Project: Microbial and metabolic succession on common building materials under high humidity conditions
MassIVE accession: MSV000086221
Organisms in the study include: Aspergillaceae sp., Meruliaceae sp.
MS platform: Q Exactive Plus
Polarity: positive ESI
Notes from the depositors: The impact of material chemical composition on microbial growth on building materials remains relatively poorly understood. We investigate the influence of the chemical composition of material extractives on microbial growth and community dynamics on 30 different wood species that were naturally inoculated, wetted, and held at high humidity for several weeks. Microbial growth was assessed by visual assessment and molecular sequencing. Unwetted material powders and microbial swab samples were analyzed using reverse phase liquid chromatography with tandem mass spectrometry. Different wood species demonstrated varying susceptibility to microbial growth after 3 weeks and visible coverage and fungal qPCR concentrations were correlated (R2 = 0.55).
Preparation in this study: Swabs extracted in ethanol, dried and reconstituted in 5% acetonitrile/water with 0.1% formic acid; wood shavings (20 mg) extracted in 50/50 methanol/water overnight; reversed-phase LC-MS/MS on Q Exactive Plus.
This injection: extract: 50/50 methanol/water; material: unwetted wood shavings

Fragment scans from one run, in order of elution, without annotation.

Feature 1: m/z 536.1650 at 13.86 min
Peak m/z,Int.
73.0466,0.14
149.0446,0.63
221.0839,0.10
272.1174,0.12
281.0501,1.00
285.6897,0.21
299.0615,0.53
407.7408,0.11
441.7336,0.11
470.0655,0.22
490.5140,0.13
493.1281,0.11
501.2112,0.23
523.7567,0.25

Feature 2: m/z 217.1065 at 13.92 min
Peak m/z,Int.
83.0489,0.08
101.0597,0.06
111.0439,0.30
155.0699,0.66
173.0808,0.56
199.0967,0.04
217.1049,1.00

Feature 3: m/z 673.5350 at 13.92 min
Peak m/z,Int.
75.0259,1.00
76.0255,0.03
93.0365,0.07
117.0727,0.33
286.2189,0.19
304.2294,0.09
328.2657,0.09
360.2376,0.02

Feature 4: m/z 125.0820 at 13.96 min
Peak m/z,Int.
54.0599,0.13
59.8934,0.10
125.0818,1.00

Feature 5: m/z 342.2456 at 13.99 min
Peak m/z,Int.
75.0260,1.00
117.0729,0.21
213.8576,0.05
256.2083,0.06
301.1394,0.36

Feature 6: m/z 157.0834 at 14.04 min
Peak m/z,Int.
71.6963,0.02
73.1886,0.02
96.4915,0.02
102.0911,0.25
111.4908,0.02
115.9643,0.03
121.6363,0.02
133.3259,0.02
140.6702,0.02
157.0835,1.00

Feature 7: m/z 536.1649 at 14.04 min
Peak m/z,Int.
73.0469,0.20
149.0448,0.73
163.9944,0.03
167.0555,0.06
221.0833,0.14
223.0630,0.06
225.0432,0.03
281.0508,1.00
299.0613,0.50
326.9680,0.05
341.0162,0.07
344.9753,0.17
359.0266,0.03
415.0365,0.04

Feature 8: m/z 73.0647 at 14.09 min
Peak m/z,Int.
72.0440,0.41
73.0647,1.00

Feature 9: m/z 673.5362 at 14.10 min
Peak m/z,Int.
75.0260,1.00
76.0255,0.03
89.0417,0.03
93.0366,0.06
117.0729,0.33
286.2194,0.21
304.2296,0.10
328.2655,0.09
360.2374,0.02

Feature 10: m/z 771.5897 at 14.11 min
Peak m/z,Int.
75.0260,0.04
149.0447,0.48
167.0558,0.03
286.2195,0.04
328.2657,0.15
360.2374,1.00
361.2394,0.12
645.9379,0.02

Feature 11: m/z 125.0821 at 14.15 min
Peak m/z,Int.
61.0042,0.07
85.9766,0.08
98.0454,0.08
102.1415,0.08
113.0929,0.08
125.0821,1.00

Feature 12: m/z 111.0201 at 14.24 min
Peak m/z,Int.
56.9650,0.04
61.0074,0.09
70.0124,0.04
74.9376,0.04
78.9989,0.53
79.9966,0.19
83.9967,0.07
88.0041,1.00
89.0018,0.32
95.0121,0.04
97.0097,0.03
97.9533,0.04
98.9609,0.15
100.9568,0.03

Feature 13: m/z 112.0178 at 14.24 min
Peak m/z,Int.
56.9648,0.06
70.0125,0.06
71.9401,0.09
78.9989,0.71
79.9967,0.75
84.9944,0.06
88.0041,0.99
89.0018,1.00
90.0006,0.06
97.0091,0.07
97.9531,0.07
98.0071,0.09
98.9610,0.24
100.9567,0.24

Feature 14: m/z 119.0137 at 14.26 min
Peak m/z,Int.
91.0542,1.00
109.9175,0.18

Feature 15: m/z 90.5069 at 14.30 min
Peak m/z,Int.
56.9651,1.00
70.0124,0.11
72.0806,0.14

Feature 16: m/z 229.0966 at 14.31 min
Peak m/z,Int.
59.9303,0.12
76.9329,0.14
100.9568,0.36
101.9646,0.62
103.9621,0.16
108.0442,0.30
116.9515,1.00
117.9595,0.49
118.9493,0.32
119.9752,0.46
141.9833,0.20
145.9543,0.96
146.9559,0.13
147.9516,0.28

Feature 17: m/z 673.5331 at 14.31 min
Peak m/z,Int.
75.0261,1.00
93.0361,0.03
117.0731,0.32
135.8679,0.02
286.2206,0.20
304.2300,0.06
322.3434,0.03
328.2670,0.06
337.8709,0.03
474.9667,0.03
492.7025,0.03

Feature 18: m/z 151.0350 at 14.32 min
Peak m/z,Int.
69.9936,0.08
73.0648,0.05
78.9988,0.64
83.9966,0.14
88.0041,0.59
95.0119,0.04
98.9612,0.07
99.9934,0.03
110.0085,0.06
111.0200,0.06
113.9635,0.11
115.9639,1.00
133.9745,0.19
138.9799,0.25

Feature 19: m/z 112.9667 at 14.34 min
Peak m/z,Int.
67.9082,0.23
72.9369,0.45
79.9964,1.00
83.8883,0.31
89.0017,0.98
90.0001,0.35
100.9566,0.43

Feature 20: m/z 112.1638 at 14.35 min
Peak m/z,Int.
71.9400,0.16
79.9966,0.83
80.9954,0.14
88.0041,0.23
89.0019,1.00
100.9568,0.17

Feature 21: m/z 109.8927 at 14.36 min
Peak m/z,Int.
56.9648,0.13
68.9935,0.18
70.0124,0.17
71.9401,0.54
72.9370,0.82
77.9986,1.00
78.9988,0.61
82.9966,0.19
83.9965,0.11
87.0039,0.67
88.0041,0.74
90.9475,0.23
97.9533,0.11
98.9609,0.19

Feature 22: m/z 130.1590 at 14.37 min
Peak m/z,Int.
68.9935,0.03
71.9402,0.04
72.9370,0.05
75.0260,0.03
77.9986,0.12
85.0067,0.02
87.0039,0.10
98.0135,0.03
111.9682,0.05
112.9666,0.47
113.9635,1.00
126.9823,0.02
127.9792,0.06
130.1589,0.09

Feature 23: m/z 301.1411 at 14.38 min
Peak m/z,Int.
84.9595,0.03
125.0595,0.03
137.0595,0.52
153.0545,1.00
154.0578,0.03
161.0592,0.04
177.0546,0.11
182.8336,0.02
185.1110,0.03
202.1046,0.02
218.9110,0.05
219.8980,0.10
225.1229,0.02
269.0795,0.03

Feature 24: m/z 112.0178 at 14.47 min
Peak m/z,Int.
56.9648,0.53
61.0074,0.43
70.0124,0.49
78.9988,0.97
79.9966,0.88
83.9966,0.15
88.0041,1.00
89.0017,0.81
96.8726,0.11
98.9611,0.14
107.9179,0.17
110.1279,0.13

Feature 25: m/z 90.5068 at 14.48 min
Peak m/z,Int.
54.9334,0.06
56.9649,1.00
60.9111,0.06
61.0073,0.12
71.9321,0.08
72.0807,0.14

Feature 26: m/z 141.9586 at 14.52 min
Peak m/z,Int.
56.9423,0.03
56.9650,0.09
61.0075,0.75
70.0126,1.00
77.0204,0.04
79.0178,0.42
86.0256,0.02
88.0230,0.02
97.9685,0.02
100.9567,0.03
101.0548,0.04
102.0130,0.03
113.9635,0.08

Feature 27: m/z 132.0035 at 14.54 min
Peak m/z,Int.
72.9370,0.25
75.0260,0.08
77.9985,0.04
78.9988,0.39
79.9965,0.17
83.9965,0.08
88.0040,0.46
89.0018,0.28
98.9611,0.08
100.9567,0.04
113.9635,0.50
114.9657,0.09
115.9638,1.00
117.9593,0.47

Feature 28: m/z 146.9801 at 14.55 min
Peak m/z,Int.
64.9273,0.15
82.0649,0.02
100.0756,0.18
103.8685,0.02
104.9016,0.03
105.9537,1.00
106.0042,0.08
107.0202,0.03
110.8847,0.02
123.9643,0.33
124.0149,0.40
128.9506,0.03
133.9600,0.07
146.9807,0.03

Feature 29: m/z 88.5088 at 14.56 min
Peak m/z,Int.
56.9648,0.17
70.0651,1.00
72.0442,0.65
72.9370,0.10

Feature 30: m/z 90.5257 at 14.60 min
Peak m/z,Int.
56.9650,1.00
61.0074,0.03
65.0384,0.04
70.0124,0.13
70.9801,0.02
72.0805,0.11
72.9368,0.09
79.0175,0.04

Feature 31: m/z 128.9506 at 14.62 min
Peak m/z,Int.
55.0543,0.04
69.0697,0.05
70.9417,0.04
77.0008,0.11
83.0853,0.04
85.0064,0.05
86.0061,0.11
89.0594,0.03
111.9682,1.00
112.9664,0.33
113.1243,0.12
113.1321,0.05
114.1392,0.03
128.9502,0.04

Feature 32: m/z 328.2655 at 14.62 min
Peak m/z,Int.
75.0259,1.00
98.9841,0.35
190.8722,0.28
208.8835,0.34
218.8671,0.53
229.0393,0.08
236.8777,0.29
243.1354,0.09
246.8612,0.99
264.8730,0.39
286.2203,0.16
289.3146,0.08
312.0984,0.07
323.0817,0.07

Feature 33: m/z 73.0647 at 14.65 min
Peak m/z,Int.
72.0445,0.10
72.0807,0.09
73.0647,1.00

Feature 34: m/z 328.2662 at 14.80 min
Peak m/z,Int.
75.0260,0.72
93.0364,0.04
98.9839,0.52
117.0728,0.06
172.8609,0.03
190.8721,0.30
208.8825,0.35
218.8670,0.53
236.8776,0.35
245.8651,0.04
246.8622,1.00
250.8927,0.03
264.8726,0.47
286.2198,0.06

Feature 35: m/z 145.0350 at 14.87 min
Peak m/z,Int.
60.9864,0.02
62.9291,0.15
63.0039,0.05
72.0090,0.05
81.0141,0.03
84.9596,0.16
100.0755,0.09
103.9554,1.00
104.0085,0.49
121.9660,0.33
122.0191,0.44
131.9615,0.07
135.9816,0.03
136.0345,0.03

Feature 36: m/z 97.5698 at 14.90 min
Peak m/z,Int.
56.9649,0.30
72.9369,1.00
77.9987,0.37
79.8888,0.16
87.0038,0.19
88.9072,0.16
90.9475,0.22

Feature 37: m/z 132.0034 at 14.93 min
Peak m/z,Int.
72.9370,0.76
73.0648,0.07
75.0260,0.12
77.9985,0.06
78.9988,0.33
79.9965,0.18
88.0041,0.48
89.0018,0.30
90.9475,0.06
98.9612,0.08
113.9635,1.00
114.9656,0.17
115.9638,0.80
117.9593,0.43

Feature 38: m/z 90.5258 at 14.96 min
Peak m/z,Int.
56.9650,1.00
61.0074,0.04
65.0386,0.04
70.0123,0.07
72.0806,0.06
72.9366,0.04
76.0080,0.02
79.0178,0.04

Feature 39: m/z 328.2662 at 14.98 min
Peak m/z,Int.
75.0259,0.88
98.9840,0.70
117.0728,0.05
159.8073,0.04
163.9638,0.04
172.8622,0.04
190.8725,0.27
208.8824,0.38
218.8668,0.55
236.8788,0.30
246.8619,1.00
264.8716,0.36
286.2196,0.08

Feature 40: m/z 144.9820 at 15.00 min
Peak m/z,Int.
60.9865,0.04
62.9292,0.14
63.0036,0.04
72.0088,0.04
78.9967,0.03
84.9596,0.38
100.0755,0.10
103.9554,1.00
104.0085,0.58
121.9660,0.37
122.0190,0.60
131.9612,0.06
136.0348,0.03
144.9819,0.04
